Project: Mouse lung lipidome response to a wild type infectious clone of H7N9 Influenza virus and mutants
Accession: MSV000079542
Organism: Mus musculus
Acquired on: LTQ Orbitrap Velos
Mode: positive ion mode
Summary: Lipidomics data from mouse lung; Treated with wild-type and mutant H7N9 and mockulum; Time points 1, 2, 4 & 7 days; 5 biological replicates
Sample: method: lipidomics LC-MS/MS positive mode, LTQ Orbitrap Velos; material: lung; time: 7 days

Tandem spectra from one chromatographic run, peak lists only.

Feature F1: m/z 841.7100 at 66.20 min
  184.037, 100
  781.719, 59
  656.676, 54
  823.834, 28
  782.709, 16
  780.678, 10
  756.655, 9
  794.625, 6
  655.650, 6
  764.675, 3

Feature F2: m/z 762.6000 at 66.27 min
  184.016, 100
  663.491, 19
  577.600, 5
  745.731, 5
  185.013, 4
  621.616, 4
  744.730, 3

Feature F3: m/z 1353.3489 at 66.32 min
  445.037, 100
  355.085, 82
  371.096, 58
  429.159, 42
  341.025, 42
  356.025, 37
  519.244, 32
  324.989, 29
  504.134, 26
  281.064, 25
  503.060, 24
  446.039, 21
  342.023, 20
  372.338, 18
  1335.188, 18
  326.987, 14
  868.880, 13
  1294.474, 13
  522.498, 12
  1295.230, 12
  520.135, 11
  1079.156, 11
  1255.830, 9
  890.119, 9
  430.178, 9
  492.427, 7
  1121.400, 7
  646.462, 7

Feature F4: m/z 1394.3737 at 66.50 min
  1235.268, 100
  1377.509, 94
  1151.499, 68
  1306.922, 49
  1221.235, 46
  1201.326, 41
  549.680, 36
  812.879, 26
  838.757, 25
  1247.210, 16

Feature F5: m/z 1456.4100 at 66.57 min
  879.568, 100
  1393.504, 94
  1367.108, 92
  835.361, 77
  577.720, 71
  462.260, 68
  1294.444, 64
  1332.258, 59
  368.384, 43
  878.944, 42
  1309.339, 38
  981.833, 33
  602.742, 30
  1310.100, 22
  895.729, 20
  851.404, 15

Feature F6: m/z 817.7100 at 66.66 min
  184.058, 100
  185.063, 20
  799.872, 16
  798.820, 8
  186.084, 5

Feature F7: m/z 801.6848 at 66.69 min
  184.015, 100
  783.797, 25
  660.708, 5

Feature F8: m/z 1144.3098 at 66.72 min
  237.003, 100
  311.035, 38
  237.971, 31
  355.091, 26
  429.113, 26
  371.054, 22
  430.093, 17
  340.983, 17
  356.021, 15
  312.054, 15
  280.977, 13
  503.124, 12
  385.072, 12
  608.234, 12
  445.108, 12
  459.104, 11
  1127.031, 11
  607.287, 10
  830.315, 10
  1112.312, 9
  460.161, 8
  682.283, 8
  342.087, 7
  1113.339, 7
  504.103, 7
  756.173, 7
  446.149, 7
  372.143, 6

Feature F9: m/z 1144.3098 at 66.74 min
  237.010, 100
  311.063, 35
  429.117, 33
  355.083, 29
  371.054, 17
  607.236, 16
  755.292, 16
  681.285, 15
  280.986, 15
  341.116, 14
  445.135, 12
  385.112, 11
  503.115, 10
  459.126, 9
  1126.119, 8
  267.014, 7
  829.306, 6
  519.269, 5
  1127.064, 5
  837.790, 5
  1112.355, 5
  533.294, 4
  237.780, 4
  1081.069, 4
  1111.302, 3

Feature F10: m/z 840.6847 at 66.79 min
  780.673, 100
  655.604, 38
  781.670, 33
  795.648, 14
  779.663, 12
  196.977, 10
  656.629, 4
  183.964, 4

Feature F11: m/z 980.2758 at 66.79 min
  359.028, 100
  355.070, 97
  299.062, 96
  221.084, 93
  149.045, 86
  281.051, 83
  341.018, 68
  225.043, 63
  415.037, 46
  239.095, 39
  285.009, 34
  429.089, 25
  344.976, 22
  167.055, 17
  400.985, 15
  207.033, 8
  475.003, 8
  326.964, 7
  266.999, 7
  418.997, 6
  147.065, 6
  295.104, 5
  209.012, 4
  324.988, 3

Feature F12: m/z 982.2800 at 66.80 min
  149.045, 100
  221.084, 94
  299.062, 84
  281.051, 77
  355.070, 72
  359.028, 71
  225.043, 60
  341.018, 52
  239.095, 38
  361.026, 33
  360.029, 31
  285.009, 30
  357.068, 30
  415.037, 30
  356.070, 28
  301.059, 26
  282.052, 25
  300.062, 24
  343.016, 23
  417.035, 22
  342.019, 20
  167.055, 19
  283.048, 17
  416.036, 16
  222.084, 16
  429.087, 14
  344.976, 14
  286.010, 11

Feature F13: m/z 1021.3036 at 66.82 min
  839.741, 100
  957.903, 75
  1003.008, 73
  945.745, 63
  837.729, 62
  838.834, 56
  989.006, 47
  1004.068, 44
  585.778, 41
  961.035, 34
  640.807, 33
  756.799, 33
  339.963, 32
  930.819, 32
  692.708, 32
  941.974, 31
  840.898, 31
  660.865, 29
  934.070, 29
  873.830, 26
  975.953, 26
  737.689, 24
  659.557, 23
  691.869, 23
  815.919, 23
  959.935, 23
  739.768, 22
  753.748, 22

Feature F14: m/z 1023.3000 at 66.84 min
  1005.990, 100
  906.842, 53
  879.958, 52
  313.306, 43
  603.641, 41
  934.685, 38
  691.685, 35
  834.593, 34
  961.347, 32
  343.170, 30
  677.705, 30
  806.680, 30
  1005.058, 27
  611.622, 23
  720.596, 23
  839.707, 19
  668.529, 12

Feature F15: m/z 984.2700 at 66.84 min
  149.045, 100
  221.084, 68
  299.062, 65
  281.052, 62
  357.067, 59
  225.042, 57
  361.026, 53
  359.028, 48
  301.060, 48
  355.069, 46
  341.018, 43
  300.062, 39
  356.071, 38
  283.048, 34
  239.095, 34
  223.081, 33
  360.027, 29
  417.033, 28
  343.016, 27
  282.052, 27
  227.039, 26
  222.085, 26
  151.041, 26
  285.008, 26
  342.018, 22
  358.066, 22
  415.038, 19
  226.043, 18

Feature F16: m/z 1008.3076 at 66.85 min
  992.013, 100
  977.525, 89
  991.087, 68
  430.112, 67
  429.075, 55
  504.230, 48
  282.003, 45
  704.575, 36
  642.625, 33
  618.506, 29
  697.752, 24
  855.751, 24
  356.001, 23
  362.126, 23
  979.797, 23
  415.163, 22
  377.431, 22
  863.748, 22
  947.955, 22
  946.884, 20
  877.793, 19
  675.009, 19
  870.693, 19
  801.607, 16
  911.846, 16
  703.546, 15
  577.642, 15
  339.341, 15

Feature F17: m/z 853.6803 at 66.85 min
  794.770, 100
  712.645, 89
  183.992, 23
  835.949, 19
  810.892, 11
  793.964, 8
  836.720, 8
  810.285, 7
  711.782, 7
  670.692, 6
  795.608, 4
  668.931, 4
  835.010, 4
  185.047, 4
  817.852, 3

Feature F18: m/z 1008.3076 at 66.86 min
  990.076, 100
  429.047, 64
  991.029, 60
  281.098, 39
  948.948, 29
  355.002, 27
  922.705, 24
  948.082, 22
  964.415, 20
  960.372, 19
  503.159, 18
  707.628, 16
  885.999, 15
  944.876, 14
  917.479, 14
  341.010, 13
  720.694, 13
  760.859, 11
  633.447, 11
  950.923, 10
  747.199, 10
  762.775, 10
  742.746, 10
  798.824, 9
  962.934, 9
  647.970, 9
  921.385, 9
  897.814, 9

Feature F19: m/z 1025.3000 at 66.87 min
  965.036, 100
  1007.815, 94
  1008.591, 68
  916.234, 54
  771.477, 52
  883.917, 41
  914.848, 39
  328.336, 39
  341.205, 36
  518.927, 31
  778.753, 29
  1006.928, 28
  615.695, 27
  996.819, 26
  966.982, 25
  795.727, 25
  430.344, 25
  843.574, 24
  704.828, 23
  675.720, 23
  664.461, 22
  595.203, 21
  884.705, 21
  865.877, 20
  966.143, 20
  825.812, 19
  837.809, 19
  319.200, 18

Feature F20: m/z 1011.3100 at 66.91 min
  993.039, 100
  966.817, 43
  854.028, 34
  936.384, 27
  807.563, 22
  994.106, 21
  644.694, 19
  745.120, 16
  281.799, 16
  352.998, 16
  768.730, 15
  864.779, 14
  812.941, 12
  966.000, 12
  925.953, 12
  951.708, 11
  969.949, 10
  372.154, 10
  531.279, 10
  950.339, 10
  837.485, 10
  664.604, 10
  325.068, 9
  342.091, 9
  772.705, 9
  947.794, 9
  979.125, 9
  505.178, 9

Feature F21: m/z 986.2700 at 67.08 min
  507.124, 100
  431.056, 91
  505.091, 82
  432.042, 80
  283.065, 78
  433.042, 71
  506.094, 70
  357.068, 61
  281.953, 50
  430.070, 48
  284.005, 46
  281.033, 44
  434.104, 35
  342.938, 35
  504.086, 34
  969.298, 34
  284.988, 34
  355.096, 32
  345.043, 30
  429.149, 29
  356.057, 29
  343.953, 28
  359.125, 27
  342.058, 26
  508.192, 26
  358.101, 24
  509.120, 23
  341.005, 21

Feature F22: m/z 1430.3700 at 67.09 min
  1242.443, 100
  1173.161, 81
  1412.218, 76
  1147.989, 66
  853.650, 49
  852.651, 49
  1371.421, 47
  684.464, 47
  704.611, 45
  1173.821, 44
  851.552, 38
  579.624, 30
  1282.296, 27
  633.952, 24

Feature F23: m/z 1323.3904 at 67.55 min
  237.079, 100
  1297.820, 34
  238.078, 18
  239.077, 13
  1070.572, 8
  489.320, 8
  949.894, 8
  522.905, 7
  664.682, 7
  537.869, 7
  1066.782, 6
  132.067, 6
  218.107, 6
  113.134, 6

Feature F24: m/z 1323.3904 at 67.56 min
  237.079, 100
  1297.885, 25
  238.078, 19
  223.063, 11
  311.099, 8
  1184.999, 7
  1022.008, 7
  640.232, 6
  1243.927, 6
  965.240, 6
  701.768, 6
  109.968, 6
  680.960, 6
  553.971, 5
  136.009, 5
  720.630, 5
  470.973, 5
  100.138, 5
  100.932, 5

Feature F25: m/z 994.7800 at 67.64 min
  649.585, 100
  648.612, 97
  977.872, 51
  647.616, 29
  697.604, 8
  696.555, 6
  673.557, 6
  672.590, 5
  650.661, 5
  337.308, 5
  977.225, 4
  959.901, 4
  651.677, 4

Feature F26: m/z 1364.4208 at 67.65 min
  1040.047, 100
  1346.267, 85
  1108.250, 65
  1304.458, 57
  996.791, 49
  644.825, 35
  1210.096, 23

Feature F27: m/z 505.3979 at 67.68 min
  283.066, 100
  487.458, 82
  281.091, 55
  460.369, 42
  417.081, 34
  282.142, 33
  488.457, 19
  343.077, 19
  445.449, 16
  489.265, 14
  446.859, 13
  486.784, 11
  415.333, 10
  221.121, 10
  447.503, 9
  427.786, 7
  284.132, 7
  418.073, 6
  496.875, 6
  341.932, 6
  299.066, 6
  193.111, 5
  442.018, 5
  461.414, 5
  463.423, 5
  469.389, 5
  429.448, 5
  341.161, 5

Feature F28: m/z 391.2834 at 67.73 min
  279.123, 100
  148.997, 93
  113.070, 32
  166.979, 19
  261.102, 18
  373.383, 8

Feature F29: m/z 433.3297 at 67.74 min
  275.103, 100
  289.100, 100
  141.097, 72
  127.082, 58
  320.904, 52
  322.921, 37
  293.172, 28
  307.222, 27
  148.970, 21
  99.058, 19
  415.392, 18
  345.054, 18
  318.954, 7
  344.087, 7
  416.379, 6
  210.974, 5
  343.027, 5
  373.252, 4
  289.767, 4
  208.985, 4
  321.932, 4

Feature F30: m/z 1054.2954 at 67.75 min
  355.070, 100
  221.084, 95
  299.062, 90
  149.045, 83
  281.051, 68
  225.043, 60
  359.028, 60
  356.070, 57
  285.009, 42
  239.094, 36
  341.018, 36
  415.036, 29
  300.062, 27
  360.029, 27
  282.051, 22
  222.084, 21
  416.036, 19
  342.018, 18
  167.055, 17
  226.042, 17
  344.975, 15
  286.009, 13
  400.984, 13
  429.090, 11
  401.984, 11
  240.095, 10
  430.090, 8
  266.998, 8

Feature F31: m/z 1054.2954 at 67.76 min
  355.070, 100
  221.084, 76
  299.062, 71
  149.045, 59
  281.051, 57
  359.028, 57
  225.043, 47
  341.018, 40
  285.010, 36
  239.095, 34
  415.037, 31
  344.976, 16
  400.985, 13
  167.055, 12
  429.089, 11
  266.998, 8
  418.995, 6
  207.032, 6
  147.066, 5
  295.103, 5
  326.965, 4
  475.003, 3

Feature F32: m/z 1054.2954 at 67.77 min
  355.070, 100
  429.111, 51
  503.097, 44
  281.048, 43
  341.020, 21
  266.971, 13
  577.099, 9
  1037.227, 7
  415.044, 7
  355.700, 6
  324.997, 5
  264.997, 5
  248.990, 5
  250.941, 5
  326.996, 3

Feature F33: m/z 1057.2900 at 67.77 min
  221.084, 100
  149.045, 99
  355.069, 97
  299.062, 79
  356.070, 76
  225.042, 65
  281.051, 64
  359.028, 51
  357.068, 49
  300.062, 37
  361.026, 37
  239.095, 36
  360.030, 36
  285.010, 36
  282.052, 31
  341.018, 29
  301.058, 24
  226.044, 24
  222.085, 24
  416.037, 24
  223.081, 23
  415.036, 22
  283.048, 21
  417.034, 20
  342.017, 20
  167.055, 17
  358.067, 17
  343.017, 17

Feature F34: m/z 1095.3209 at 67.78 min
  1034.911, 100
  948.887, 78
  1078.322, 71
  966.321, 61
  1077.114, 52
  1012.248, 52
  678.621, 48
  1006.902, 40
  981.801, 40
  807.509, 39
  824.014, 36
  1058.975, 35
  969.677, 34
  1037.330, 27
  838.710, 24
  718.855, 23
  891.827, 22
  971.530, 22
  908.956, 20
  777.963, 16
  1007.975, 16
  884.710, 15

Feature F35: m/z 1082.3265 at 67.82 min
  1064.168, 100
  355.108, 67
  429.174, 55
  1064.906, 36
  281.011, 34
  941.907, 28
  503.161, 27
  1006.757, 23
  1021.896, 23
  1009.078, 21
  899.726, 17
  780.141, 17
  1023.960, 17
  661.355, 17
  871.713, 17
  579.462, 15
  791.521, 14
  1019.826, 14
  824.040, 13
  1038.064, 13
  356.340, 13
  1007.718, 13
  1051.429, 13
  867.849, 12
  613.187, 12
  725.288, 12
  1066.325, 10
  1037.355, 10

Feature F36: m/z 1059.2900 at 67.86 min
  357.063, 100
  356.071, 77
  355.067, 62
  358.066, 58
  1059.301, 54
  283.025, 45
  432.134, 43
  281.037, 42
  431.139, 39
  505.096, 36
  430.126, 31
  506.126, 30
  282.004, 29
  359.070, 23
  504.152, 22
  342.999, 19
  429.148, 19
  507.195, 18
  1042.389, 18
  433.131, 18
  267.060, 18
  284.011, 17
  269.076, 17
  342.101, 16
  1026.189, 13
  508.183, 13
  503.186, 12
  341.022, 11

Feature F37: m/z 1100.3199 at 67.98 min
  1082.029, 100
  1083.337, 51
  1039.258, 51
  674.820, 49
  1026.313, 49
  757.605, 37
  1039.997, 29
  522.490, 28
  341.923, 28
  994.895, 27
  972.867, 27
  1051.331, 20
  701.429, 19
  739.609, 19
  1057.298, 18
  711.704, 18
  664.627, 16
  1047.116, 16
  883.115, 15
  938.210, 15
  1027.046, 14
  1069.153, 13
  358.183, 12
  927.920, 12
  343.068, 12
  553.671, 11
  838.832, 11
  673.786, 10

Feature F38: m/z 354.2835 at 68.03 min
  103.056, 100
  175.093, 72
  337.243, 29
  267.019, 18

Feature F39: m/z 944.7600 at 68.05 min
  927.817, 100
  625.570, 40
  599.573, 33
  598.559, 28
  624.589, 26
  623.576, 25
  597.582, 20
  649.562, 18
  647.572, 15
  313.280, 9
  622.565, 8
  621.550, 7
  909.842, 6
  671.555, 6
  314.284, 6
  311.222, 4
  601.593, 4
  670.550, 4
  337.283, 3

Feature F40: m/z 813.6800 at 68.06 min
  183.961, 100
  795.660, 24
  628.587, 12
  753.612, 5

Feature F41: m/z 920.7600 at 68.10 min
  903.771, 100
  574.574, 72
  575.557, 63
  573.573, 25
  599.553, 15
  649.581, 14
  598.551, 13
  623.553, 12
  648.599, 11
  622.580, 9
  601.581, 9
  885.794, 8
  600.568, 8
  312.237, 5
  621.568, 5
  904.496, 5
  625.574, 5
  597.563, 5
  624.576, 4
  311.245, 4
  576.496, 4

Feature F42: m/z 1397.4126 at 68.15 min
  1349.538, 100
  1348.901, 26
  1127.616, 13
  1206.057, 11
  1210.352, 10
  890.986, 8
  1094.130, 8
  1341.074, 7
  1145.768, 7
  1029.957, 5
  1147.806, 5
  1115.950, 4
  945.946, 3
  1178.145, 3

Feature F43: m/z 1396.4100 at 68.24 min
  1347.380, 100
  1076.920, 20
  1378.303, 15
  341.424, 12
  1333.206, 12
  1321.442, 9
  1125.123, 8
  1051.272, 8
  1364.341, 8
  1361.240, 7
  1336.603, 7
  502.438, 6
  1348.726, 5

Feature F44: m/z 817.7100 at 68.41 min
  184.034, 100
  799.774, 17
  185.026, 16
  798.748, 9
  186.039, 4

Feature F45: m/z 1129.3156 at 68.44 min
  221.084, 100
  149.045, 89
  299.061, 83
  355.069, 77
  281.051, 70
  359.028, 66
  225.043, 62
  341.018, 53
  239.095, 52
  356.071, 40
  285.009, 38
  357.066, 34
  361.025, 26
  342.017, 24
  360.029, 24
  415.036, 21
  300.061, 21
  222.085, 19
  167.056, 18
  282.052, 16
  344.976, 15
  429.084, 15
  400.987, 13
  283.047, 12
  150.044, 11
  223.080, 11
  301.059, 10
  401.986, 9

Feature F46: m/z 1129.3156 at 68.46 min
  355.069, 100
  221.084, 94
  149.045, 78
  299.061, 68
  225.043, 67
  359.028, 67
  281.051, 58
  341.018, 47
  285.009, 42
  239.095, 40
  356.070, 35
  360.029, 29
  282.052, 22
  300.062, 20
  342.019, 18
  415.036, 17
  222.085, 16
  167.055, 15
  344.975, 14
  416.035, 14
  429.089, 14
  400.983, 13
  286.009, 12
  266.999, 10
  226.042, 10
  207.032, 8
  147.065, 8
  430.092, 8

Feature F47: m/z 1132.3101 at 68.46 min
  149.045, 100
  221.084, 96
  355.070, 73
  299.062, 68
  225.043, 67
  357.067, 61
  281.051, 55
  361.026, 51
  359.029, 48
  341.018, 47
  360.029, 47
  239.094, 46
  356.069, 44
  285.010, 44
  300.062, 37
  222.084, 34
  343.017, 34
  301.058, 33
  223.081, 32
  283.047, 29
  342.017, 28
  282.051, 26
  151.042, 24
  226.043, 24
  287.006, 24
  227.039, 21
  358.068, 19
  431.088, 19

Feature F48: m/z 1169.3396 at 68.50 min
  1152.018, 100
  1109.177, 43
  751.699, 26
  1134.070, 21
  1108.204, 21
  1081.414, 16
  446.362, 16
  555.617, 16
  974.791, 15
  1124.773, 13
  1096.075, 13
  919.025, 13
  879.209, 12
  337.252, 12
  868.949, 11
  1073.632, 11
  735.979, 11
  445.412, 10
  1151.137, 8
  542.590, 8
  290.233, 7
  931.508, 6
  655.753, 5
  981.949, 5
  852.963, 5
  309.115, 5
  582.273, 4
  631.677, 3

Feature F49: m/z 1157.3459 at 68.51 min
  1140.268, 100
  504.323, 86
  281.128, 79
  355.126, 74
  1098.091, 60
  1028.073, 56
  431.057, 52
  1102.143, 50
  343.126, 46
  909.980, 41
  1097.480, 33
  1085.212, 33
  1022.267, 33
  990.844, 28
  317.303, 27
  417.069, 25
  886.830, 24
  996.720, 24
  1071.167, 24
  1099.232, 23
  949.982, 23
  1043.962, 22
  399.149, 20
  927.934, 18
  983.993, 18
  1025.214, 18
  297.069, 17
  970.841, 16

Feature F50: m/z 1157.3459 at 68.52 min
  429.100, 100
  1139.260, 54
  1097.703, 38
  355.042, 36
  430.100, 34
  1076.324, 30
  355.958, 30
  869.807, 28
  908.142, 28
  890.947, 27
  1112.324, 26
  506.358, 26
  1000.854, 25
  1122.241, 24
  1140.237, 23
  874.176, 22
  651.374, 22
  1120.952, 20
  697.445, 19
  939.568, 18
  476.236, 17
  527.668, 16
  1015.786, 15
  960.289, 15
  1123.042, 15
  1111.036, 13
  1083.875, 12
  504.714, 11

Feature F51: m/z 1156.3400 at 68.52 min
  355.100, 100
  1139.106, 73
  1138.185, 51
  429.205, 48
  281.216, 41
  1124.174, 39
  1111.426, 38
  1096.344, 37
  1121.226, 32
  1082.950, 26
  1110.234, 25
  756.972, 24
  988.893, 24
  503.054, 22
  1038.936, 20
  577.388, 20
  827.984, 20
  1120.388, 19
  1081.900, 19
  968.165, 17
  973.744, 15
  1041.090, 15
  1102.911, 13
  1097.826, 13
  1026.585, 13
  679.206, 13
  619.409, 12
  988.119, 12
